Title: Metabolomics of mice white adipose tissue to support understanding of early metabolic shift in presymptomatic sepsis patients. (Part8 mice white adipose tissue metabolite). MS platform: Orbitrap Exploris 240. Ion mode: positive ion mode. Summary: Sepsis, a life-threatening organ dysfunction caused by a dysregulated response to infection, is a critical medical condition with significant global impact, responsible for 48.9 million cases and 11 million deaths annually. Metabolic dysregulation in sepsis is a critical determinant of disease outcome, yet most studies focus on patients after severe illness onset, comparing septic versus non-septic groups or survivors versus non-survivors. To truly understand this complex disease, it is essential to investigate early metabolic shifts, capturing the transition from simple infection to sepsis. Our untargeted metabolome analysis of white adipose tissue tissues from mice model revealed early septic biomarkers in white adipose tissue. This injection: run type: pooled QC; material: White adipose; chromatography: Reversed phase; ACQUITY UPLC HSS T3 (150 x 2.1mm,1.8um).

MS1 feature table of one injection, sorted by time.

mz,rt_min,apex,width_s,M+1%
282.883,0.87,1.0e5,56,-
177.956,0.87,8.0e4,42,-
73.969,0.90,3.4e5,34,-
281.899,0.90,8.3e4,54,-
293.119,0.91,9.4e5,3,11
118.086,0.91,7.8e5,5,-
204.220,0.91,6.0e5,3,12
449.078,0.91,2.8e5,3,25
259.143,0.91,2.2e5,3,-
217.239,0.91,1.9e5,3,17
302.140,0.91,1.8e5,3,-
256.134,0.91,1.7e5,3,-
118.966,0.91,1.7e5,53,-
85.089,0.91,1.3e5,3,-
115.963,0.91,1.0e5,60,-
261.138,0.91,9.9e4,3,-
299.112,0.91,7.7e4,3,-
264.137,0.91,7.5e4,3,-
309.141,0.91,7.5e4,3,-
301.152,0.91,7.4e4,2,-
453.075,0.91,7.3e4,3,-
291.123,0.91,7.2e4,2,-
297.115,0.92,2.4e5,3,-
329.096,0.92,1.3e5,3,-
71.073,0.92,7.6e4,3,-
331.093,0.92,7.6e4,3,-
301.113,0.92,7.4e4,3,-
118.086,0.93,8.5e5,8,-
162.956,0.93,1.3e5,22,-
208.087,0.95,4.5e5,3,-
75.092,0.95,3.2e5,4,-
210.085,0.95,2.0e5,3,-
147.163,0.95,1.9e5,4,8
246.090,0.95,1.6e5,4,-
80.049,0.97,2.7e5,8,-
88.076,0.97,2.2e5,5,-
172.992,0.97,1.9e5,51,-
160.181,0.97,8.8e4,5,-
96.044,0.98,2.4e5,9,-
84.960,0.99,8.2e5,3,6
248.090,0.99,2.9e5,5,9
119.019,1.01,8.1e5,4,12
148.976,1.01,6.6e5,4,-
232.928,1.01,5.5e5,3,-
216.951,1.01,5.5e5,3,13
248.900,1.01,4.9e5,4,-
116.986,1.01,4.7e5,3,-
101.008,1.01,4.7e5,3,12
86.993,1.01,4.5e5,4,14
105.003,1.01,3.2e5,4,15
214.918,1.01,3.1e5,3,-
234.961,1.01,3.1e5,3,-
132.998,1.01,2.9e5,4,-
230.890,1.01,2.0e5,4,-
218.984,1.01,1.5e5,2,-
134.996,1.01,1.5e5,3,-
114.988,1.01,1.3e5,3,-
250.940,1.01,1.2e5,2,-
68.982,1.01,1.1e5,3,-
249.949,1.01,9.8e4,4,-
346.909,1.01,9.6e4,2,-
147.014,1.01,9.0e4,3,-
266.911,1.01,8.2e4,5,-
88.953,1.01,8.1e4,4,-
490.805,1.01,8.0e4,4,-
151.009,1.01,7.8e4,4,-
86.009,1.01,7.8e4,4,-
125.953,1.01,7.7e4,3,-
198.940,1.01,7.6e4,2,-
73.084,1.02,1.8e5,4,-
69.045,1.04,2.7e5,12,5
232.923,1.04,7.9e4,4,-
118.086,1.05,7.8e5,3,-
86.096,1.05,6.2e5,3,-
89.964,1.05,5.2e5,4,-
103.123,1.05,1.7e5,3,-
261.037,1.06,4.3e5,5,7
133.097,1.06,3.3e5,3,-
115.087,1.06,1.1e5,3,-
174.009,1.07,4.5e5,3,-
134.069,1.07,4.4e5,3,-
83.060,1.07,4.0e5,3,5
113.084,1.07,2.7e5,3,-
176.007,1.07,1.8e5,3,-
96.064,1.07,1.8e5,4,-
155.079,1.07,8.7e4,3,-
168.919,1.07,8.4e4,3,-
148.116,1.07,8.4e4,6,-
196.878,1.08,8.5e5,2,-
142.948,1.08,6.4e5,3,-
169.095,1.08,5.8e5,3,-
191.077,1.08,5.7e5,3,-
298.187,1.08,4.7e5,3,-
124.923,1.08,3.9e5,3,-
304.894,1.08,3.8e5,3,-
320.868,1.08,3.2e5,3,-
232.917,1.08,2.8e5,2,-
156.042,1.08,2.5e5,3,-
236.907,1.08,2.1e5,3,-
305.001,1.08,1.8e5,3,-
